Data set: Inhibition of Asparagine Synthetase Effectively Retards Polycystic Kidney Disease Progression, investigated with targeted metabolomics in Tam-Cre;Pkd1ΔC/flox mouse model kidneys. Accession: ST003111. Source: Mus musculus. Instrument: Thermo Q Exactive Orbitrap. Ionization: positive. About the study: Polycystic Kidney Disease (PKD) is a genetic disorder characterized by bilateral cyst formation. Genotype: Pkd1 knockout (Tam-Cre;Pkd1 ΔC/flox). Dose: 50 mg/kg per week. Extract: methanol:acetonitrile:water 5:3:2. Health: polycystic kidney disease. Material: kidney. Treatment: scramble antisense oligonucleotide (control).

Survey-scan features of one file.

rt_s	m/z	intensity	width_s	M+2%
106	275.110	7.2e5	1	-
106	201.147	6.7e5	1	-
106	253.128	4.0e5	1	-
106	366.112	3.6e5	1	-
106	330.082	2.9e5	1	-
106	267.134	2.9e5	1	-
106	196.060	2.8e5	1	-
106	270.155	2.5e5	1	-
106	314.207	2.0e5	1	-
106	318.166	1.8e5	2	-
106	324.155	1.8e5	1	-
106	332.182	1.7e5	1	-
106	268.081	1.2e5	1	-
106	121.029	1.2e5	1	-
106	213.123	1.1e5	2	-
106	276.158	1.4e6	1	-
106	281.113	9.8e5	1	-
106	178.134	5.4e5	1	-
106	159.092	5.4e5	1	-
106	146.060	3.9e5	1	-
106	269.150	3.2e5	2	-
106	290.160	3.0e5	1	-
106	237.123	1.9e5	1	-
106	248.095	1.5e5	1	-
106	203.091	1.4e5	1	-
106	228.087	7.9e4	1	-
106	251.139	2.1e6	1	-
106	206.048	6.7e5	1	-
106	179.070	5.6e5	1	-
106	274.111	3.8e5	1	-
106	390.139	3.4e5	1	-
106	197.081	3.1e5	1	-
106	229.118	3.0e5	1	-
106	255.134	2.8e5	2	-
106	313.139	2.4e5	1	-
106	348.070	2.2e5	3	-
106	338.135	2.2e5	1	-
106	241.104	1.3e5	3	-
106	204.123	1.2e5	2	-
106	186.112	1.1e5	3	-
